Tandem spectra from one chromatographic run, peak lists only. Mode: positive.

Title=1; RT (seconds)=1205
mass/charge;Relative intensity %
605.5833;13.6
660.4167;6.6
666.3338;11.2
692.8044;30.6
693.9182;9.9
723.4279;22.8
737.4178;8.9
791.0004;9.1
795.5009;7.1
806.5840;11.0
807.7326;9.8
814.8069;19.1
816.8201;100.0
817.7808;45.4
818.8499;59.8
820.7380;7.3
823.3370;14.8
829.0042;10.4
830.9982;12.4
831.8798;13.1
832.6187;9.2
834.9976;33.4
835.9151;28.9
836.8351;20.5
842.8453;17.8
844.9370;17.8
846.9726;7.4
861.0013;13.4
$$$$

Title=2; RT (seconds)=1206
mass/charge;Relative intensity %
693.6689;30.0
697.4026;33.9
732.6261;13.1
759.5839;15.1
774.7500;22.5
803.6704;16.0
805.8281;16.5
816.7916;100.0
818.0029;22.9
818.6816;18.1
819.8345;17.8
820.7224;38.6
821.9720;33.7
830.6831;57.1
832.8358;45.1
833.4045;41.5
833.9334;18.4
834.8358;76.0
844.2456;59.7
845.0833;16.7
845.7488;49.5
846.9526;43.4
847.8483;46.6
848.9437;19.5
857.5000;19.2
860.8249;31.5
862.0786;15.1
878.5833;21.4
$$$$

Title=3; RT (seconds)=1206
mass/charge;Relative intensity %
653.5006;55.1
692.8483;10.1
693.7602;13.4
694.4229;13.3
733.7515;5.1
734.7375;14.0
735.7500;12.5
764.5000;3.5
778.5036;15.9
779.4678;29.9
791.6667;10.8
792.1685;7.0
805.0845;14.0
807.8362;4.3
816.6465;100.0
817.9216;20.5
818.8287;64.2
819.7621;6.6
820.8757;28.2
821.7507;19.7
832.0136;11.9
834.4046;25.3
835.9634;16.4
848.1686;17.6
849.0833;3.9
849.8333;9.3
857.9167;8.0
861.5961;6.1
$$$$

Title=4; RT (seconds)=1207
mass/charge;Relative intensity %
692.5571;23.3
695.9167;19.4
733.8342;18.5
767.4167;21.1
806.7587;48.5
807.5833;18.2
814.8514;49.4
815.7759;15.1
816.8467;95.8
817.7793;100.0
818.8901;94.3
819.4174;28.2
821.0137;16.5
830.0291;36.4
830.7555;20.2
831.9899;13.6
832.9907;27.7
833.8875;45.6
834.8341;60.7
842.6386;35.2
843.6702;17.0
845.0062;44.1
845.9481;42.6
846.9584;13.7
848.8171;18.8
860.5891;21.6
864.2516;18.3
868.9167;13.0
$$$$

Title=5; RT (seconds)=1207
mass/charge;Relative intensity %
692.6859;67.8
693.5405;16.6
694.6677;16.6
725.3333;8.3
734.8378;9.3
742.5013;23.2
749.6669;16.1
751.3041;18.3
772.0839;21.4
777.8340;15.6
795.8338;15.0
799.1667;19.2
804.0332;14.5
806.9385;9.1
815.5018;16.7
816.8367;100.0
817.9318;17.1
819.9319;25.6
821.0854;18.1
821.9127;23.1
829.8339;10.1
830.8836;7.2
832.8096;68.1
833.7500;26.2
834.7487;46.9
836.0651;17.0
844.7632;34.7
862.7500;16.8
$$$$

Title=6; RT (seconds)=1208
mass/charge;Relative intensity %
649.8336;29.7
672.5005;24.5
680.6683;57.4
692.6691;22.9
693.5837;14.6
733.5871;14.9
734.8333;13.7
736.2984;15.1
745.5833;19.4
806.0126;40.6
816.7377;64.8
817.7631;83.9
818.8425;100.0
830.7701;49.5
831.7616;19.3
832.8414;54.2
833.5833;13.6
834.8301;88.2
835.7162;35.9
836.9350;16.1
842.6027;16.5
846.6680;15.6
847.5472;39.6
849.0204;25.6
849.8351;18.3
859.8333;16.0
863.0654;19.2
877.1676;30.3
$$$$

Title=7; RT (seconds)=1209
mass/charge;Relative intensity %
643.1673;11.5
672.2500;10.1
689.2511;22.9
692.6968;65.7
693.9167;8.9
732.5004;12.1
733.7514;17.5
734.6990;33.8
751.4167;9.1
779.6680;12.4
791.0500;32.9
816.6663;100.0
817.7914;50.0
818.9583;32.4
819.9600;37.6
820.9308;14.8
821.5867;13.3
830.8809;16.5
831.7188;26.9
832.7056;46.9
833.8313;27.3
834.8651;22.3
835.8619;16.2
845.8010;27.3
846.8593;58.0
850.6667;11.3
860.8823;9.5
872.3338;10.4
$$$$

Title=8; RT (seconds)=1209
mass/charge;Relative intensity %
662.5873;18.1
692.6428;100.0
725.5833;16.1
734.5844;23.7
751.7546;12.5
790.8036;28.0
814.9109;39.0
815.8804;23.5
816.8187;75.0
817.7217;60.0
818.8452;39.4
820.0289;24.7
820.8271;41.7
823.0547;19.6
826.7853;31.8
831.0467;16.3
831.8340;21.2
832.8470;72.4
833.8115;12.8
834.8483;43.5
835.7811;15.1
842.7500;15.4
846.9169;10.2
848.0011;27.7
848.8530;23.6
856.6678;30.0
861.0838;17.1
861.7740;33.0
$$$$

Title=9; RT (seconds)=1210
mass/charge;Relative intensity %
645.3349;100.0
659.8062;15.4
680.9167;6.5
689.0005;11.0
692.6964;30.4
693.6817;23.3
694.7393;7.1
734.8361;18.2
735.9167;5.6
799.3333;5.9
802.9167;6.1
805.0192;19.3
806.6371;23.7
807.5850;16.3
816.7644;49.3
817.7945;34.4
818.8806;22.8
819.7549;5.6
820.9167;8.9
821.9167;10.6
832.8074;30.8
834.9755;10.2
836.1276;30.2
845.0778;16.6
845.8356;18.5
846.7740;18.1
847.8781;17.4
848.9904;18.6
$$$$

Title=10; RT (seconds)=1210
mass/charge;Relative intensity %
684.7500;8.4
691.5543;50.7
692.3517;61.0
693.5501;41.1
694.4330;9.8
698.5184;9.3
720.5833;7.5
734.9219;34.4
750.7505;14.9
765.8494;10.0
806.6569;21.3
814.0833;13.3
814.8333;6.7
815.9167;16.7
816.9485;88.7
818.9086;63.5
819.8057;12.5
820.9464;50.0
830.9330;100.0
831.8333;7.9
832.9336;60.2
834.7822;57.9
836.0131;7.9
841.0838;25.5
845.0029;20.4
846.7517;31.3
848.7582;7.0
853.3333;6.2
$$$$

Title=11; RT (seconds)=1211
mass/charge;Relative intensity %
629.7524;40.9
661.8333;20.9
692.2183;36.7
692.8071;29.9
693.7570;13.6
694.8221;19.3
734.3492;9.4
735.9168;37.8
791.6667;11.6
795.3333;7.1
807.6714;9.6
814.7369;52.8
815.9807;7.1
816.8072;100.0
817.7739;7.4
818.7893;27.0
820.8372;54.5
828.0833;10.7
829.8843;14.6
830.9215;14.5
831.8740;21.2
832.7713;76.0
833.9909;11.1
834.7708;71.2
835.5957;68.7
844.8944;24.8
845.8077;7.5
848.5836;26.4
$$$$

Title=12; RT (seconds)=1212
mass/charge;Relative intensity %
677.3359;10.2
692.8028;29.3
693.7878;21.0
741.2520;12.5
752.8333;12.1
789.9167;8.3
791.0380;14.2
792.0883;22.5
805.0480;17.9
806.8340;12.0
809.7500;14.1
814.7175;17.4
816.7740;100.0
817.7852;46.1
818.8188;9.5
819.9883;36.2
820.8489;24.9
831.1122;7.8
831.9664;25.2
832.8665;24.2
833.8342;7.7
834.7499;26.5
835.7725;20.1
844.8661;24.5
848.0856;14.6
849.6579;31.5
861.8830;44.4
866.3392;12.4
$$$$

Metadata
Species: Homo sapiens
Acquired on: TSQ Altis
Material: postmortem brain, Brodmann area 38
This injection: sample source: Brodmann area 38; treatment: /; chromatography: None (Direct infusion)
Project: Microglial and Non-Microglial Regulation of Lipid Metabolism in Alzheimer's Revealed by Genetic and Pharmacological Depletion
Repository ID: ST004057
